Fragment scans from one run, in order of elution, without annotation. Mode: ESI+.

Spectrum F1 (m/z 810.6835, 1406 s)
(626.5121 38);(627.5630 38);(630.5170 92);(648.5718 25);(750.4846 999);(751.4460 813);(792.5380 298)

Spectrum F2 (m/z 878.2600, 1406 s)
(184.0317 999);(185.0275 35);(694.4484 59);(695.6886 96);(748.5825 32);(818.4939 99);(819.6237 111);(820.7062 28);(829.2065 73);(835.7412 37);(848.5562 48);(849.2819 37);(860.5919 67);(861.6735 67)

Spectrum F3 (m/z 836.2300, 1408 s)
(146.9816 124);(149.0446 77);(221.0840 79);(223.0799 41);(281.0514 51);(283.0480 55);(355.0691 79);(356.0693 65);(357.0667 143);(358.0661 47);(652.5992 999);(653.6025 343);(776.5926 361);(777.5956 144)

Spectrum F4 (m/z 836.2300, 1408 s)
(283.0826 27);(355.0934 76);(356.1049 58);(357.0763 139);(358.1575 49);(359.1110 31);(652.5908 57);(653.7327 28);(776.5995 999);(777.5914 486)

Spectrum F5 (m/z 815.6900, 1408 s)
(183.9946 999);(184.9722 215);(185.9766 80);(797.5993 246)

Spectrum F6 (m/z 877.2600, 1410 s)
(183.9816 999);(549.3950 166);(687.1529 169);(694.4975 150);(817.7822 429);(818.6098 437);(836.4608 169);(837.8160 167);(838.7620 170);(846.3076 241);(847.1106 200);(848.3950 578);(859.7994 453);(860.5746 278)

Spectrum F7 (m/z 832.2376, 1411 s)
(147.0654 102);(149.0447 297);(221.0841 463);(225.0426 142);(239.0947 134);(266.9984 104);(281.0508 496);(285.0093 177);(299.0614 303);(341.0175 261);(355.0694 999);(359.0284 167);(400.9839 137);(415.0361 256)

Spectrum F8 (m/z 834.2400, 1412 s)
(149.0446 552);(221.0838 604);(225.0424 218);(239.0947 183);(281.0509 564);(282.0505 198);(283.0484 211);(285.0089 215);(299.0607 396);(341.0175 205);(343.0154 174);(355.0692 999);(356.0699 450);(357.0670 626)

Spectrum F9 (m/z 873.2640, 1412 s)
(309.3784 345);(663.6175 189);(741.7750 125);(785.8963 147);(798.0910 114);(799.8354 123);(812.7805 378);(813.5784 999);(814.5815 494);(826.7776 183);(838.1124 181);(854.7101 288);(855.7440 364);(856.5644 174)

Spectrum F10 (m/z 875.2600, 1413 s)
(184.0266 798);(550.3538 288);(574.4969 181);(602.4222 187);(692.5616 272);(815.4996 999);(816.5859 894);(835.7265 298);(837.6063 204);(838.7219 204);(839.5574 233);(841.3472 216);(845.1313 291);(858.0786 480)

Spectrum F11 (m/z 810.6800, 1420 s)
(124.9997 38);(146.9816 114);(184.0730 999);(185.0770 36);(262.2521 43);(264.2676 33);(389.3035 23);(390.3087 23);(626.5826 212);(627.5868 598);(750.5729 82);(751.5799 315)

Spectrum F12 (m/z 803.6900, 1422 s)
(183.9817 999);(184.9527 194);(186.0039 28);(784.6245 183);(785.6326 108)

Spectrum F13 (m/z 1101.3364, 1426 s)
(149.0448 24);(163.0603 48);(207.0309 20);(207.0686 50);(223.0634 76);(225.0432 28);(237.0791 999);(238.0797 219);(239.0756 137);(281.0504 24);(311.0976 55)

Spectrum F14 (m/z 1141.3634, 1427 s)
(480.4816 585);(498.2289 694);(617.5859 495);(633.3687 611);(764.5936 999);(821.1184 713);(824.6153 504);(867.0627 990);(880.7669 545);(951.2890 830);(1046.0452 509);(1065.0491 558);(1097.9355 824);(1101.8628 727)

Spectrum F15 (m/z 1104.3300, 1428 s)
(163.0597 58);(207.0679 39);(221.0837 21);(223.0637 81);(224.0643 22);(225.0580 33);(237.0791 999);(238.0793 359);(239.0754 361);(240.0776 54);(281.0476 22);(311.0981 39)

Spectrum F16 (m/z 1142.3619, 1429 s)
(262.2881 138);(354.9542 109);(502.4600 120);(522.5472 139);(764.6974 107);(780.6326 160);(810.6091 210);(823.8054 991);(824.8278 999);(982.6203 282);(1053.9972 95);(1084.7145 140);(1113.8827 163);(1126.1479 198)

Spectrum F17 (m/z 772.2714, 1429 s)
(147.0655 155);(149.0447 454);(167.0556 48);(184.0731 38);(207.0321 222);(209.0119 37);(221.0842 999);(225.0427 562);(239.0948 299);(281.0509 405);(295.1028 190);(299.0614 260);(355.0694 108);(369.1209 71)

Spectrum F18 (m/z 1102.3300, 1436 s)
(149.0447 30);(163.0602 32);(207.0685 38);(221.0822 20);(223.0637 95);(225.0439 33);(237.0791 999);(238.0796 233);(239.0754 119);(281.0524 38);(311.0971 36);(312.0935 21)

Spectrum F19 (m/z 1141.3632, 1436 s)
(353.2188 244);(637.0242 345);(823.6107 999);(870.4485 309);(884.6384 253);(891.3132 245);(1011.3956 493);(1058.5696 229);(1082.7543 488);(1083.5074 274);(1084.8917 280);(1094.5063 433);(1108.5564 209);(1125.6929 455)

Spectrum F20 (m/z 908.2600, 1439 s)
(149.0446 630);(221.0841 999);(225.0427 491);(281.0507 643);(285.0095 283);(299.0611 397);(341.0173 834);(342.0175 353);(343.0153 413);(355.0696 957);(356.0703 429);(357.0671 500);(359.0280 526);(361.0255 298)

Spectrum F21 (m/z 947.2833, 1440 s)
(392.3174 357);(396.1259 306);(507.3745 231);(761.8353 567);(797.6249 335);(862.4303 208);(871.8831 198);(886.7307 294);(911.6317 520);(912.3918 291);(913.7970 342);(928.6663 999);(929.7519 557);(930.6330 361)

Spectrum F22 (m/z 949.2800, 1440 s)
(342.3426 310);(547.4210 357);(611.8209 128);(666.6302 200);(696.2803 287);(726.7819 263);(771.9184 147);(830.5096 133);(835.7161 292);(864.4178 265);(906.5908 121);(931.2252 999);(932.0366 232);(932.6890 314)

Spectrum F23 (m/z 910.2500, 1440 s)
(149.0446 870);(221.0840 959);(223.0804 446);(225.0426 438);(281.0508 540);(283.0482 455);(341.0171 655);(342.0179 490);(343.0149 884);(355.0694 662);(356.0696 623);(357.0669 999);(359.0297 408);(361.0257 559)

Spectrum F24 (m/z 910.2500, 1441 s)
(283.1010 86);(340.9727 126);(341.9753 124);(342.9886 214);(355.0217 246);(356.0528 276);(357.0300 502);(358.0151 153);(359.0039 115);(429.0370 413);(430.0557 545);(431.0376 999);(432.0350 479);(433.0200 355)

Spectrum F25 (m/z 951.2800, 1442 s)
(478.2861 582);(548.5795 291);(646.1041 186);(686.7264 320);(837.7951 194);(861.1031 245);(866.5023 999);(889.7593 221);(890.7654 199);(891.6010 599);(892.5864 865);(911.8381 217);(915.5834 184);(927.3048 193)

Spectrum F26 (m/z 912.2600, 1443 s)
(149.0446 805);(221.0844 835);(222.0846 441);(223.0806 745);(225.0429 489);(283.0484 605);(342.0178 475);(343.0149 978);(355.0702 502);(356.0707 509);(357.0675 999);(358.0680 568);(359.0638 576);(361.0261 567)

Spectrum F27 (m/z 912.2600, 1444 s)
(343.0157 321);(343.9807 175);(345.0190 182);(356.0683 258);(357.0338 502);(358.0497 314);(359.0439 228);(429.0867 214);(430.0654 323);(431.0538 999);(432.0593 823);(433.0321 922);(434.0165 337);(435.0261 219)

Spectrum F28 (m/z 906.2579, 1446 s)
(147.0654 161);(149.0446 460);(221.0841 738);(225.0425 387);(239.0949 187);(281.0507 557);(285.0090 280);(299.0611 382);(341.0173 847);(355.0692 999);(359.0282 563);(400.9843 196);(415.0365 218);(429.0880 323)

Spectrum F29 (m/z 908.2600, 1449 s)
(149.0447 642);(221.0844 999);(225.0425 484);(281.0506 628);(285.0097 323);(299.0619 330);(341.0176 857);(342.0182 344);(343.0147 418);(355.0696 837);(356.0701 463);(357.0672 500);(359.0285 573);(431.0854 257)

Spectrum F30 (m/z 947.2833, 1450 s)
(359.4438 295);(686.3989 287);(708.3318 389);(805.1509 325);(815.6118 246);(864.6801 999);(886.7801 353);(887.6728 369);(898.4163 282);(918.8919 310);(919.7468 237);(928.6695 655);(929.7457 604);(930.5964 369)

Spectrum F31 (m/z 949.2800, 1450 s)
(489.4114 284);(530.6324 256);(587.4680 311);(603.5806 353);(811.7447 268);(835.8100 262);(863.6662 993);(864.7783 689);(888.6994 327);(890.1256 629);(910.5921 398);(913.7955 327);(931.6302 999);(932.5751 503)

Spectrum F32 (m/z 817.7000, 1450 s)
(184.0229 999);(184.9977 238);(186.0041 69);(798.6310 73);(799.6356 217)

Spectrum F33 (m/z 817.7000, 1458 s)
(184.0321 999);(185.0333 305);(186.0594 69);(799.7267 281)

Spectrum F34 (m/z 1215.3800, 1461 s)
(371.3569 247);(663.5157 245);(806.6721 521);(824.6638 402);(849.9210 344);(865.7874 265);(938.6334 287);(1005.6249 721);(1136.9214 542);(1149.1566 999);(1155.1891 381);(1155.8585 330);(1180.5122 320);(1197.0598 667)

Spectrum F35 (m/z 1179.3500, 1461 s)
(906.3480 26);(908.1570 32);(1128.0787 21);(1129.1779 178);(1130.1250 999)

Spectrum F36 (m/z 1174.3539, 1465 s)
(97.1086 85);(104.1308 61);(111.9292 72);(126.9089 62);(217.9445 60);(217.9527 64);(223.0635 148);(237.0792 999);(253.3132 66);(325.9815 69);(549.0842 77);(635.6603 68);(684.0948 63);(783.0852 70)

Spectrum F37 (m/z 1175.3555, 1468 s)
(310.9983 42);(684.2787 23);(832.3072 20);(905.4847 28);(906.3553 33);(1092.1201 26);(1116.2253 20);(1120.1787 27);(1127.2694 233);(1128.2272 999);(1158.8594 36);(1159.5876 30)

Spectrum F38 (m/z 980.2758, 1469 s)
(147.0655 243);(149.0447 652);(221.0842 834);(225.0427 510);(239.0949 239);(281.0509 999);(285.0095 272);(299.0613 644);(341.0173 925);(355.0695 836);(359.0283 581);(400.9843 196);(415.0365 432);(429.0878 242)

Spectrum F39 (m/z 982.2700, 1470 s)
(147.0654 304);(149.0446 865);(221.0840 934);(225.0424 555);(239.0947 285);(281.0508 999);(282.0513 311);(299.0612 561);(341.0171 796);(342.0179 330);(343.0150 347);(355.0692 581);(359.0279 489);(415.0367 311)

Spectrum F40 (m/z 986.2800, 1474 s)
(280.9516 439);(281.9572 374);(282.9783 742);(284.9575 318);(342.9149 390);(356.9677 551);(430.0012 372);(431.0081 999);(432.0067 850);(432.9878 790);(434.0082 324);(504.9861 566);(506.0357 574);(507.0138 720)

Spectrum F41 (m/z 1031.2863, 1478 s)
(443.1965 374);(722.9020 316);(723.5384 424);(725.5203 252);(750.4290 491);(752.4750 254);(947.5913 311);(971.6762 307);(972.5867 252);(983.6945 254);(989.7344 264);(999.7104 642);(1013.7869 999);(1014.6246 300)

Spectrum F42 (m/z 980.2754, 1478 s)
(147.0653 211);(149.0446 673);(207.0316 187);(221.0842 804);(225.0429 528);(239.0948 245);(281.0508 999);(285.0091 289);(299.0614 575);(341.0172 919);(355.0696 868);(359.0280 597);(415.0359 420);(429.0886 205)

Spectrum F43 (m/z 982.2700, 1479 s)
(280.9741 999);(282.0696 181);(283.0827 277);(341.0447 295);(342.0262 168);(354.9893 435);(356.1094 225);(357.1076 288);(429.0457 851);(430.0496 453);(431.0873 465);(503.0905 431);(504.0850 578);(505.0151 576)

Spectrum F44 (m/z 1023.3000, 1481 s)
(793.8840 214);(848.6276 168);(851.7107 187);(853.7018 254);(869.6044 259);(938.5513 781);(963.0010 407);(963.7992 474);(978.0216 230);(980.0027 324);(987.9718 209);(994.9684 194);(1004.8425 999);(1005.8415 860)

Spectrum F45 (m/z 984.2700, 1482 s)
(149.0449 680);(221.0838 999);(223.0814 439);(225.0448 384);(281.0499 603);(282.0504 466);(283.0490 475);(299.0632 326);(341.0162 423);(342.0186 395);(343.0139 562);(355.0689 488);(357.0669 328);(359.0266 364)

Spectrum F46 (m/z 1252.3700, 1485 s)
(163.0594 75);(163.8130 53);(237.0794 999);(238.0797 316);(239.0758 295);(250.0681 58);(264.8935 58);(282.9369 71);(663.4196 69);(793.7315 57);(1006.2076 54);(1008.1849 67);(1213.8783 69);(1248.8239 62)

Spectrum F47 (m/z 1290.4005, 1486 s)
(453.3818 139);(604.0781 113);(613.3552 251);(884.7591 75);(936.8149 205);(984.9041 999);(1045.7808 69);(1052.0293 257);(1058.9513 28);(1206.2972 70);(1233.5164 152);(1273.8812 372)

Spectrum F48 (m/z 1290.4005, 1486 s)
(441.0067 350);(808.5449 534);(851.6511 375);(915.9907 392);(997.0044 423);(1013.6544 999);(1061.8035 580);(1077.1642 612);(1119.3334 922);(1205.4677 749);(1216.7053 572);(1230.2147 511);(1236.6283 425);(1272.0328 652)

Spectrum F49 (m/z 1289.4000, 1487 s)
(375.2767 486);(785.2674 409);(998.7379 539);(1131.3572 641);(1149.8605 462);(1186.8171 390);(1204.0619 971);(1231.9592 487);(1237.8940 825);(1243.1334 635);(1257.5292 599);(1270.6488 745);(1271.6763 546);(1272.5725 999)

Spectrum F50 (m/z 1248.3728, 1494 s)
(977.0000 34);(978.1899 55);(1200.0815 999);(1230.8383 27)

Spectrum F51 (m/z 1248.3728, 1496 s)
(677.2646 57);(678.2808 55);(903.0159 48);(977.2994 116);(1161.0067 26);(1162.8983 40);(1163.9226 42);(1188.2070 30);(1197.3071 27);(1198.5885 309);(1199.2101 999);(1199.8712 40);(1230.0193 90);(1230.9133 51)

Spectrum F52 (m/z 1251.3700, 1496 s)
(902.6921 57);(903.4324 47);(905.0791 56);(978.3516 35);(980.1735 67);(1165.6809 58);(1191.8542 41);(1193.8269 56);(1200.6908 58);(1201.6235 288);(1202.2716 999);(1219.7802 36);(1232.9044 86);(1233.9452 75)

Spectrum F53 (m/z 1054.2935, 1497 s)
(149.0446 830);(221.0840 999);(225.0425 556);(266.9986 267);(281.0507 965);(282.0514 377);(285.0092 337);(299.0609 684);(341.0172 655);(342.0179 321);(355.0694 923);(356.0702 462);(359.0278 414);(415.0349 299)

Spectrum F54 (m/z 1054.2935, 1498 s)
(149.0447 619);(207.0320 185);(221.0841 952);(225.0426 470);(239.0948 249);(266.9986 237);(281.0509 939);(285.0093 362);(299.0613 597);(341.0173 695);(355.0695 999);(359.0281 455);(400.9836 232);(415.0363 373)

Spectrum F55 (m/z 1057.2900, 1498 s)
(149.0446 764);(221.0840 999);(222.0843 325);(225.0423 575);(281.0507 808);(282.0512 402);(285.0090 348);(299.0607 417);(341.0169 501);(342.0171 342);(355.0689 731);(356.0700 431);(357.0670 414);(359.0279 365)

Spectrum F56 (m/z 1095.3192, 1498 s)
(411.3381 545);(445.2834 330);(700.7178 630);(750.8589 444);(787.8140 999);(813.6632 322);(924.7909 788);(937.9657 389);(1013.8741 307);(1038.0062 936);(1038.8906 571);(1049.9771 635);(1077.8975 801);(1078.8976 625)

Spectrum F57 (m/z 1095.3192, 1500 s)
(416.2292 283);(703.4834 248);(750.7527 303);(757.3492 271);(785.6585 562);(787.6727 484);(813.6354 999);(992.7886 349);(1008.1096 259);(1035.6033 594);(1047.5289 540);(1051.0985 483);(1057.6101 254);(1078.4133 349)

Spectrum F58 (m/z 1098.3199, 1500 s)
(544.4471 458);(843.3625 178);(869.8274 363);(870.9849 167);(902.6265 188);(942.0480 182);(952.7034 185);(966.0231 162);(980.0361 207);(996.0032 239);(1038.2726 219);(1047.0255 269);(1050.1204 154);(1079.7334 999)

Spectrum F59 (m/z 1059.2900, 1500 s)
(149.0447 999);(221.0841 946);(223.0807 488);(225.0427 595);(281.0508 700);(282.0507 544);(283.0490 612);(299.0616 468);(341.0169 437);(343.0150 561);(355.0697 620);(356.0698 569);(357.0679 816);(358.0672 438)

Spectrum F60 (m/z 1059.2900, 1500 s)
(280.9562 318);(281.9354 287);(282.9226 382);(354.9468 648);(355.9411 522);(356.9648 999);(358.0226 507);(359.0182 223);(428.9888 278);(430.0118 266);(431.0572 443);(431.9857 262);(505.0941 319);(505.9935 311)

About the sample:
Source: Homo sapiens
MS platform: LTQ Velos ETD
Study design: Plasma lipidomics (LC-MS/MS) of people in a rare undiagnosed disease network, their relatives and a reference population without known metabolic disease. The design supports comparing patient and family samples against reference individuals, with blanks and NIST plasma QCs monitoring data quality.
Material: blood plasma
Clinical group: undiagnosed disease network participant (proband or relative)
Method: LC-MS/MS lipidomics positive mode
Project: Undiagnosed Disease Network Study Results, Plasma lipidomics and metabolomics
